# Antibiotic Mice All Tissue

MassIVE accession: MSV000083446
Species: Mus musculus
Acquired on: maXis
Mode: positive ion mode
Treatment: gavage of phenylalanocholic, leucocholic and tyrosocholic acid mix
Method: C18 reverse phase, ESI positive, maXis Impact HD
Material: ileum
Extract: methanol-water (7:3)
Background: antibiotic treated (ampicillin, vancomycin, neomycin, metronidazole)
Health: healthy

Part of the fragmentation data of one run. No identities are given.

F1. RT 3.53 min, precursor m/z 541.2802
101.0720 6
129.1014 9
136.0746 7
147.1146 5
187.1429 100
188.1476 23
200.1354 5
215.1384 31
228.1329 7
229.1532 11
258.1395 8
275.1726 10
278.1120 6
539.2615 5

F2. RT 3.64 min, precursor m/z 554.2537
110.0726 13
120.0801 33
173.0896 33
187.1064 22
201.0855 100
201.1182 15
202.0914 18
203.0986 18
215.1029 33
215.1395 20
217.1124 13
231.0978 15
385.1772 22
552.3026 13

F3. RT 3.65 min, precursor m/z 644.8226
197.0928 19
214.1164 100
215.1277 13
232.1381 14
285.1534 26
301.1140 15
383.1538 17
400.1831 16
430.1533 14
527.2814 15
529.2247 44
602.3249 16
628.2918 20
642.3652 15

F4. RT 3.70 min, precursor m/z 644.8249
186.0873 32
187.1061 19
197.0968 18
201.1269 17
214.1166 100
215.1333 17
232.1410 33
285.1504 23
300.1536 15
383.1533 18
400.1842 15
430.1600 21
529.2282 31
530.2332 15

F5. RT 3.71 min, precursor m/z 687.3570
177.0536 20
187.1071 18
199.1069 17
201.1217 63
213.1231 20
214.1586 20
215.1386 37
229.1183 32
229.1526 100
244.1603 21
297.1485 17
330.1935 17
372.1779 17
440.2367 20

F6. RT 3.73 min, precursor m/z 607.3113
110.0713 24
120.0818 24
136.0757 54
147.0795 16
173.0918 14
173.1265 18
187.1079 14
197.1367 15
201.1246 22
206.0995 15
215.1378 100
219.1509 19
265.1157 19
293.1157 32

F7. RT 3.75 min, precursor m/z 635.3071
86.0951 18
102.0566 17
120.0820 16
129.1015 10
136.0761 56
146.0604 11
203.1041 14
215.1384 53
243.1339 100
249.1592 35
265.1511 14
303.1031 16
378.2026 11
406.1980 36

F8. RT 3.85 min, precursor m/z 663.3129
145.0604 13
202.0810 23
285.1151 18
303.1275 32
361.1824 13
368.1567 28
386.1665 20
404.1798 17
460.2346 14
517.2040 29
535.2231 12
628.3384 100
629.3465 37
663.3097 20

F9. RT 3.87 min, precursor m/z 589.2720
86.0956 21
136.0749 19
157.1333 69
185.1298 35
185.1608 23
187.1440 100
188.1460 18
200.1376 16
203.1015 19
215.1360 44
229.1198 22
229.1539 24
327.1574 16
587.3425 26

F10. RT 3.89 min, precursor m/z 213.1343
83.0617 13
84.0824 15
91.0574 9
93.0476 22
95.0636 13
103.0567 8
110.0714 100
112.0893 11
114.1044 8
120.0817 11
130.0641 7
130.0912 8
169.0734 7
175.1188 28

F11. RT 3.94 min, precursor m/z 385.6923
86.0989 26
110.0714 74
120.0814 47
129.1024 63
130.0865 27
136.0763 100
147.1129 53
159.0933 22
169.1348 30
171.0739 24
175.1174 27
251.1038 34
278.1497 33
279.0945 24

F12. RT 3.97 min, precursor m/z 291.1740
84.0460 7
86.0987 13
103.0570 7
110.0718 100
120.0814 28
129.0999 8
136.0785 11
175.1185 15
178.1332 53
206.1252 9
223.1546 42
233.1378 25
234.1278 7
251.1494 40

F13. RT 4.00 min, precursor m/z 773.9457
126.0213 2
337.2510 3
355.2650 3
462.2652 17
463.2709 5
480.2782 100
481.2809 30
482.2796 9
498.2895 18
499.2912 5
516.2983 9
517.3022 3

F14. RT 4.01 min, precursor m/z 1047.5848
460.2520 11
462.2673 13
478.2553 13
480.2790 100
481.2849 25
482.2806 15
496.2726 28
498.2862 22
514.2849 26
515.2916 12
516.2916 11
532.2964 14
533.2975 8
538.2850 12

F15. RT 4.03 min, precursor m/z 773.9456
126.0220 4
337.2521 3
355.2607 2
462.2658 21
463.2687 6
480.2762 100
481.2797 30
482.2790 9
498.2863 20
499.2897 7
500.2849 2
516.2992 8
517.3008 2

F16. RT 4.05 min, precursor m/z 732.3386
126.0218 11
261.1233 10
292.1976 9
363.1802 11
428.2641 12
438.2382 100
439.2462 19
462.2653 23
473.2747 9
473.7741 11
480.2769 68
481.2769 17
498.2901 16
732.3364 11

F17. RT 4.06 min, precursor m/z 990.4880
438.2365 100
439.2445 57
440.2372 10
462.2679 13
470.2513 9
472.7719 21
473.2940 19
477.2735 22
480.2819 85
481.2829 36
482.2831 14
498.2896 33
499.2894 12
516.3002 32

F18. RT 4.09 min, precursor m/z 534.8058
86.0972 100
126.0237 63
171.1118 79
175.1192 49
263.1386 41
270.1090 55
341.1819 39
393.2100 80
460.2486 53
462.2676 70
478.2635 57
480.2744 91
481.2865 32
516.3171 44

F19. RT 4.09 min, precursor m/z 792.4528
229.1551 11
284.1923 20
462.2631 24
463.2693 19
480.2758 100
481.2827 25
498.2874 25
534.8016 45
535.3126 17
535.7985 14
538.2903 9
548.3143 10
785.4141 14
786.4311 9

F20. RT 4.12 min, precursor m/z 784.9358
462.2633 22
463.2637 7
478.2614 15
480.2774 100
481.2852 32
482.2707 11
483.2783 7
498.2872 18
499.2977 10
514.2888 7
516.2999 15
533.2910 7
538.2820 44
539.2874 19

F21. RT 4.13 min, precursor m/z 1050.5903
463.2632 9
478.2553 9
480.2770 70
481.2745 18
498.2893 18
515.2821 11
516.2752 8
532.2918 100
533.3044 24
534.2922 19
538.2982 13
552.2550 11
1031.5997 14
1032.6056 17

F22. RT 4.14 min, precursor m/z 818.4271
126.0223 17
231.1764 8
301.1194 10
337.2512 22
338.2671 10
355.2603 10
462.2709 43
463.2717 17
480.2766 100
481.2724 49
482.2808 30
498.2954 26
499.2960 9
629.3383 9

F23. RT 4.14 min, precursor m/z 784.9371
460.2507 7
462.2704 17
463.2698 7
478.2615 14
480.2769 100
481.2798 31
482.2820 11
497.2724 7
498.2887 23
499.2784 8
516.2964 8
538.2813 48
539.2925 12
540.2878 10

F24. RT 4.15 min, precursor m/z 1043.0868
462.2657 13
480.2761 100
481.2796 23
482.2800 13
498.2927 33
516.2981 16
532.2893 62
533.2993 13
534.3002 11
538.2826 31
539.2869 13
1031.5759 46
1032.6051 32
1033.5835 11

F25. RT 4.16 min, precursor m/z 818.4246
132.0981 7
208.0623 5
301.1147 6
337.2423 5
462.2706 43
463.2723 7
476.2078 5
480.2783 100
481.2807 25
482.2663 7
496.2630 4
498.2834 17
499.2924 14
611.3165 5

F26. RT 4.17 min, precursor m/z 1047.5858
460.2538 17
462.2609 25
478.2649 39
479.2594 15
480.2769 100
481.2800 40
496.2689 20
498.2861 36
514.2831 23
516.2960 13
532.2957 64
533.2960 36
538.2812 22
539.2735 12

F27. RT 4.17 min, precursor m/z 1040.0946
462.2611 18
478.2644 19
480.2758 100
481.2802 47
482.2730 24
498.2885 56
499.2883 28
516.2896 36
517.3039 21
532.2952 67
538.2811 35
1031.5927 72
1032.5839 41
1033.6052 26

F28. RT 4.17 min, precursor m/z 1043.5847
480.2829 79
481.2903 21
496.2643 12
498.2996 26
499.2988 16
514.2854 12
516.2975 27
532.2988 100
533.3038 19
538.2809 33
539.2834 24
1031.5951 54
1032.6018 34
1033.6053 27

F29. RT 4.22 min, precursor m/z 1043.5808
462.2626 20
480.2754 100
481.2798 27
496.2770 19
497.2823 20
498.2912 40
499.2939 15
514.2912 37
516.2958 21
526.2728 17
532.2949 95
1031.5870 41
1032.6024 30
1033.5983 16

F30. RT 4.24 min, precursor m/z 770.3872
126.0237 8
219.1149 6
462.2656 25
463.2648 8
478.2519 6
480.2758 100
481.2782 21
496.2708 26
497.2684 6
498.2848 24
499.2880 6
515.2870 5
516.2939 8
770.3907 6

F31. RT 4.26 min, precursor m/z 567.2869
136.0760 100
137.0804 11
193.0969 9
235.1180 32
265.1181 74
266.1203 11
292.1287 10
293.1112 43
294.1171 9
340.1983 10
350.1334 20
437.2524 53
438.2532 14
550.3324 9

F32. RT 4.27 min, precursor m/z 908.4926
337.2480 2
392.2581 6
480.2750 11
496.2742 3
498.2842 4
536.2393 2
648.3386 2
648.3923 4
650.3569 5
650.8464 100
651.3500 52
651.8511 30
652.3493 8
652.8391 2

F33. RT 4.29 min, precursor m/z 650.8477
177.0561 49
229.1549 44
230.0792 28
265.1540 100
266.1609 33
369.1794 18
387.1929 34
394.7445 33
452.2528 28
482.2689 35
500.2816 21
567.3248 22
597.3310 37
650.8481 61

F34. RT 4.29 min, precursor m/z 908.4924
207.0634 19
229.1587 12
392.2567 17
478.2673 13
480.2759 34
496.2750 17
498.2962 14
650.8466 100
651.3460 84
651.8542 43
652.3406 22
652.8438 18
905.5281 11
906.4866 15

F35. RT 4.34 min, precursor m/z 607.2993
86.0966 10
110.0719 14
120.0815 22
129.1021 13
136.0745 11
173.1277 24
187.1043 8
215.1394 10
235.1162 21
237.1222 100
238.1243 15
265.1170 42
266.1188 9
589.3371 12

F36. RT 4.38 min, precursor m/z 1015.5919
337.2499 9
462.2667 100
463.2688 30
464.2766 14
478.2643 11
480.2778 72
481.2811 21
482.2816 7
496.2729 7
498.2877 75
499.2932 19
514.2869 8
516.2998 34
517.3026 12

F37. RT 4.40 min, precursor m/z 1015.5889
337.2520 8
338.2602 6
462.2649 100
463.2719 36
464.2713 8
480.2755 64
481.2829 21
482.2732 5
498.2855 62
499.2898 17
500.2881 8
516.2969 32
517.3004 10
518.3028 3

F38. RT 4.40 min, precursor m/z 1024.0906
462.2681 32
463.2715 9
480.2744 56
481.2772 8
498.2860 88
499.2862 48
500.2975 15
514.2849 8
516.2947 100
517.3028 29
518.2997 12
1015.5834 46
1016.5961 20
1017.5892 16

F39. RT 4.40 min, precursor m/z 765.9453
337.2503 12
338.2512 5
462.1876 7
462.2679 100
463.2694 25
464.2753 19
480.2760 61
481.2797 19
482.2802 7
498.2860 58
499.2917 11
500.2836 8
516.2972 33
517.2974 11

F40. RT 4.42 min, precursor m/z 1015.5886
462.2645 100
463.2689 24
464.2637 10
480.2739 56
481.2727 14
482.2787 9
498.2273 7
498.2874 48
499.2864 20
500.2924 8
516.2457 8
516.2910 36
517.3022 15
518.2900 5

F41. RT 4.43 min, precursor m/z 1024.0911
187.1055 11
462.2641 51
463.2641 19
480.2777 57
481.2642 13
498.2849 100
499.3048 15
500.2812 10
516.2963 73
517.2867 14
1010.5171 7
1012.5717 8
1015.5872 19
1016.6079 9

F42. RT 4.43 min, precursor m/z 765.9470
337.2553 14
338.2523 6
462.2130 9
462.2667 100
463.2727 22
464.2635 9
480.2728 63
481.2793 16
482.2793 11
498.2832 50
499.2862 18
500.2919 8
516.3000 30
517.2993 10

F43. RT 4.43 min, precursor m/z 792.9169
132.1056 11
319.2361 7
337.2403 14
462.2668 100
463.2651 37
464.2720 13
480.2730 78
498.2879 39
499.2929 12
500.2821 10
516.3021 21
517.2912 10
538.2792 8
539.2623 7

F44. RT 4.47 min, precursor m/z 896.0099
199.1857 16
227.1727 44
326.2401 26
337.2516 14
425.3047 12
462.2677 100
463.2662 34
480.2764 50
481.2745 20
498.2852 27
516.2962 25
637.8616 23
638.3653 26
687.3635 21

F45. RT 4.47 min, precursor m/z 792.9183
278.1321 7
337.2534 18
350.1294 6
462.2659 100
463.2315 6
463.2687 33
480.2741 48
481.2777 21
498.2823 24
499.2849 10
516.2916 17
518.2913 8
538.2777 13
673.8762 6

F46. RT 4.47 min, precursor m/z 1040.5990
462.2640 39
480.2748 36
498.2884 65
499.2914 31
500.2974 21
516.2974 49
517.3073 29
533.3251 19
538.2867 17
539.2767 17
1031.5967 100
1032.5985 45
1033.5769 17
1033.6140 18

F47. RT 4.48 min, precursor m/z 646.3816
199.1763 6
213.1566 8
215.1367 100
216.1396 20
227.1708 22
286.1702 25
301.1316 6
337.2535 6
462.2602 26
463.2733 13
464.2662 8
480.2538 7
480.2860 10
568.2695 9

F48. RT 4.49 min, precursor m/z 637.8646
136.0731 12
171.1523 6
199.1431 17
199.1787 47
200.1819 11
213.1583 10
227.1744 100
228.1753 16
303.1744 6
326.2411 60
327.2452 9
362.1991 5
425.3108 15
462.2641 11

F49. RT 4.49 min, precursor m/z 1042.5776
462.2676 39
463.2672 24
480.2738 44
481.2794 11
498.2862 65
499.2856 17
516.2984 77
517.2970 14
533.3151 14
538.2762 22
539.2825 12
1031.5848 100
1032.5868 42
1034.5603 12

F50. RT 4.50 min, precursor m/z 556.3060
136.0764 14
162.0545 7
185.1664 7
213.1552 7
215.1329 9
217.1488 9
227.0999 8
229.1496 8
344.1196 11
429.2216 9
443.2524 7
457.2128 7
458.2128 10
554.2462 100

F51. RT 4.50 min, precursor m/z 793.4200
462.2628 100
463.2710 23
464.2739 7
465.2603 9
480.2751 47
481.2615 8
481.2959 9
498.2880 33
499.2876 10
500.2891 7
516.2966 25
517.2963 8
538.2682 11
539.2771 9

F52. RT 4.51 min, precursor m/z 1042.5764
462.2640 37
463.2665 16
480.2787 78
481.2897 17
498.2867 98
499.2885 33
516.2944 81
517.2978 28
533.3227 31
538.2782 44
1031.5930 100
1032.5992 99
1033.5931 45
1034.5786 15

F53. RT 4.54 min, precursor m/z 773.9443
337.2499 12
338.2556 2
462.2645 100
463.2682 30
464.2643 7
480.2751 65
481.2786 21
482.2802 7
498.2859 67
499.2901 22
500.2865 6
516.2971 39
517.2979 13
518.3000 3

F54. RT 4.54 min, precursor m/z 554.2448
86.0953 5
120.0770 5
169.1330 10
188.1518 8
204.1320 6
211.1426 8
242.1519 5
246.0716 5
251.1041 6
296.0882 5
311.1371 5
337.2499 6
536.2253 17
554.2422 100

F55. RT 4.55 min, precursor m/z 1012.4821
337.2435 15
462.2635 100
463.2650 21
480.2762 60
481.2711 14
498.2873 37
499.2867 7
500.2983 6
516.2940 15
517.2913 12
538.2817 7
629.3266 8
746.2988 7
792.3992 10

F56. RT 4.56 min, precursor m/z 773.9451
337.2504 9
462.2656 100
463.2693 27
464.2628 8
465.2647 3
480.2762 76
481.2794 18
482.2820 6
498.2870 66
499.2882 22
500.2898 6
516.2968 35
517.3002 10
518.2987 4

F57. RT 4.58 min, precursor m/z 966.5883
192.0623 13
244.1682 17
299.1402 16
385.2433 11
462.2661 100
463.2746 23
464.2673 11
480.2715 63
481.2782 36
482.2788 11
498.2838 62
499.2908 34
516.2990 23
840.5096 12

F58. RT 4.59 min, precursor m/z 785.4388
462.2655 100
463.2676 21
464.2615 9
480.2761 60
481.2833 11
482.2705 9
498.2853 35
499.2896 22
516.3024 17
517.2963 9
538.2267 18
538.2797 75
539.2787 17
540.2803 14

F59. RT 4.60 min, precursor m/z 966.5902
244.1660 85
357.2456 42
462.2659 89
463.2613 29
480.2713 68
481.2842 26
498.2826 42
513.3010 35
516.3017 51
726.4209 70
727.4084 26
839.5000 60
840.4886 31
966.5867 100

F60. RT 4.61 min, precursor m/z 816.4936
244.1626 15
299.1396 7
337.2506 25
442.2655 8
462.2652 100
463.2676 30
464.2610 10
480.2744 44
481.2739 15
482.2785 5
498.2856 25
499.2899 8
516.2988 9
538.2767 6

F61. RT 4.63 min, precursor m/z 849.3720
132.1021 16
147.0439 36
177.0531 100
323.0903 48
326.2294 19
337.2530 21
411.1916 23
437.1729 18
439.1848 92
440.1872 29
462.2654 52
585.2134 34
615.2385 20
616.2463 15

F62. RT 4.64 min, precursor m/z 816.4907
147.1103 10
208.0614 10
261.1568 8
326.2313 8
337.2526 17
338.2460 9
442.2662 9
462.2671 100
463.2703 40
464.2711 10
480.2739 33
481.2663 16
498.2885 12
538.2783 10

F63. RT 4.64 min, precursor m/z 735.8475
120.0712 12
159.0901 39
173.1284 100
174.1338 7
201.1250 40
215.1431 9
243.1133 6
244.0753 6
337.2540 14
374.2347 7
462.2592 12
462.3040 6
463.2691 17
498.2940 6

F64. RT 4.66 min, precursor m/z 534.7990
86.0981 19
126.0211 41
157.1348 21
175.1187 21
249.1825 28
337.2533 48
409.3064 18
410.2914 100
411.2916 27
462.2679 98
463.2698 31
480.2817 32
484.2517 19
502.2540 19

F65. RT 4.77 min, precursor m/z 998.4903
307.1925 15
350.1586 8
462.2650 24
476.2770 8
480.2754 74
481.2799 18
482.2652 10
498.2830 60
499.2870 23
512.2958 8
516.2936 100
517.3041 18
520.3055 13
522.3230 14

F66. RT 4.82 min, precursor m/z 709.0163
126.0221 14
136.0765 13
143.1166 66
162.0514 24
171.1105 45
190.0473 25
208.0585 100
209.0604 16
260.1348 15
272.1566 26
288.1307 23
462.2627 16
480.2708 21
481.2739 19

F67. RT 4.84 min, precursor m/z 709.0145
143.1142 41
159.0882 15
171.1102 47
208.0580 100
209.0633 18
215.1331 14
272.1580 17
279.0970 15
288.1306 30
440.2254 11
462.2587 26
463.2629 15
480.2675 17
481.2718 25

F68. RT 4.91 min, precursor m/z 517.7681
120.0791 12
126.0209 22
167.0921 15
195.0862 12
199.1464 13
226.1113 15
337.2495 43
338.2494 15
343.1815 18
385.3080 12
462.2651 100
463.2636 27
464.2774 45
480.2735 28

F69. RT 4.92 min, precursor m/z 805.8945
120.0830 27
187.0896 17
187.1055 21
215.1008 75
229.1539 19
261.1568 21
262.1517 16
362.1682 100
363.1686 37
464.2715 51
475.2528 25
476.2548 13
532.2681 14
717.3135 16

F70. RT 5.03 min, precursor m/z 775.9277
157.1332 5
185.1264 12
186.1280 4
285.1208 10
298.2094 11
299.1355 100
300.1392 19
303.1328 7
418.2246 8
429.2445 4
461.1471 11
464.2762 6
479.1584 20
576.3163 4

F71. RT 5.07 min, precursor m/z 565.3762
86.0939 19
110.0724 16
120.0816 25
126.0194 42
135.1128 26
144.1001 42
147.1128 20
165.0891 42
277.2084 47
402.2117 17
437.3337 33
438.3164 100
439.3173 31
563.3355 80

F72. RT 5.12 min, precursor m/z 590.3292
120.0806 7
185.1618 8
213.1564 5
220.0940 100
221.0973 14
229.1505 32
230.1564 5
255.1476 6
317.1826 11
333.1784 13
361.1722 44
362.1761 12
416.3302 11
474.2566 9

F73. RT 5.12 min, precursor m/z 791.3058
147.1151 9
177.0550 11
212.0960 13
213.0941 12
215.1390 13
240.1335 10
243.1267 11
285.1201 9
299.1347 100
300.1373 18
301.1489 13
317.1453 40
475.1644 90
476.1534 15

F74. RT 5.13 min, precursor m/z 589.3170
86.0965 10
110.0700 7
116.0729 12
129.1004 8
171.1120 7
174.0932 6
176.1068 10
199.1781 7
220.0962 100
221.0980 14
227.1724 7
229.1489 10
333.1784 9
416.3322 9

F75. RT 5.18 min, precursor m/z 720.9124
86.0927 7
136.0741 12
160.0996 6
173.1302 8
199.1765 12
215.1363 100
216.1388 13
229.1210 7
229.1535 21
316.1798 24
317.1761 7
389.2263 7
438.2629 8
503.2583 10

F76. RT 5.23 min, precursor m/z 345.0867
97.0650 6
105.0674 9
136.0354 5
144.0961 6
155.0609 7
182.0553 9
186.0857 6
194.0616 23
213.0240 9
228.0439 100
229.0421 11
230.0314 7
251.1486 6
270.0902 5

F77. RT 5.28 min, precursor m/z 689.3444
192.0620 16
299.1356 3
337.2497 14
338.2549 3
355.2591 4
462.2640 100
463.2694 30
464.2633 10
480.2720 6
653.3218 16
654.3254 7
671.3394 5
672.3502 5
689.3495 7

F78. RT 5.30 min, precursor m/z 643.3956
110.0704 10
136.0695 9
177.0559 10
185.1273 9
187.1074 10
199.1798 20
200.1385 9
227.1728 100
228.1839 15
233.1307 17
326.2405 19
402.2830 8
480.7704 9
554.2437 9

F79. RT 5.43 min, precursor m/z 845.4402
213.1597 16
219.1324 100
220.1354 15
230.1117 19
329.1769 25
330.1719 17
347.1922 52
348.1949 15
442.2570 14
460.2709 14
470.2427 24
688.3698 77
689.3739 31
845.4427 18

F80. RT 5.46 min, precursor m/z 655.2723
84.0830 4
110.0686 2
120.0795 3
136.0759 3
156.0864 3
173.1249 2
187.1397 4
248.1399 2
284.1166 3
461.2635 3
462.2722 2
596.2531 4
653.3311 2
655.2733 100

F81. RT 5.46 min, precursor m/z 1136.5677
217.1157 100
218.1159 13
348.1523 14
373.1332 18
392.2562 9
533.2416 8
552.3351 7
583.2579 16
584.2665 13
610.3879 8
634.2877 17
635.2897 9
733.3489 12
1133.5527 13

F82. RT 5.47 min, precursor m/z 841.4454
185.1668 12
219.1321 100
229.1544 13
230.1142 15
329.1755 17
330.1636 15
347.1898 52
359.2048 13
360.1896 30
378.1968 33
470.2398 27
491.2840 44
688.3640 43
689.3718 19

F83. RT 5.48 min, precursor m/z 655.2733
110.0696 4
120.0699 4
136.0761 4
165.0880 16
175.1191 6
177.0517 5
184.0730 4
185.1312 4
187.1409 4
201.1225 6
215.1403 5
479.2757 4
481.2846 4
655.2701 100

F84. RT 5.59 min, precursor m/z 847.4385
120.0818 20
189.1237 28
215.0664 21
219.1313 18
229.1486 16
246.0899 17
246.1444 55
317.1794 78
343.1231 35
414.1591 100
415.1649 20
527.2428 50
614.2772 17
743.3315 20

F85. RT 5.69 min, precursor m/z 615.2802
239.1070 4
243.1007 12
255.1146 5
271.1611 5
285.1180 28
286.1196 5
286.1397 6
299.0497 5
299.1548 100
299.2335 5
300.1626 29
315.1212 4
317.1223 6
317.1598 24

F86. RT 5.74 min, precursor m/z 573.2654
112.0909 7
120.0818 13
129.1014 7
136.0779 8
151.1114 8
159.0897 12
161.1308 8
189.1662 7
199.0211 11
293.2214 6
300.1490 8
397.2301 100
398.2337 19
431.2075 6

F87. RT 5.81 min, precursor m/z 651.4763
86.0960 6
110.0855 4
120.0844 5
162.1099 5
195.0912 5
263.1399 9
299.1445 8
300.1357 14
300.1654 5
301.1266 4
335.2203 8
337.1864 11
337.2343 100
338.2384 15

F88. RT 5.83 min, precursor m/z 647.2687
190.0850 13
205.0966 10
255.1071 11
256.1119 5
271.1063 6
286.1367 6
299.1367 100
300.1418 15
301.1213 13
327.1316 18
329.1474 10
441.1508 9
443.1774 16
647.2727 26

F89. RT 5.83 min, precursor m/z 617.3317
110.0728 14
151.0752 100
152.0752 13
175.0727 73
177.0911 20
191.1050 56
205.1213 43
216.0744 26
217.0823 36
243.1316 18
247.0905 24
273.0668 14
291.0878 24
423.2855 17

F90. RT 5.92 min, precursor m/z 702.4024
110.0704 8
120.0781 10
171.1190 7
184.0635 9
229.0582 7
229.1265 7
229.1523 15
243.1287 9
287.1786 23
333.1357 20
333.1842 100
334.1880 30
446.2878 8
474.2618 14

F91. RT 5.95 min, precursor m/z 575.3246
104.0531 12
129.1059 21
136.0815 13
165.0947 22
172.1137 27
206.1025 12
271.1825 100
272.1949 20
299.1795 47
300.1757 12
319.1893 12
399.1795 12
399.2365 28
400.2469 13
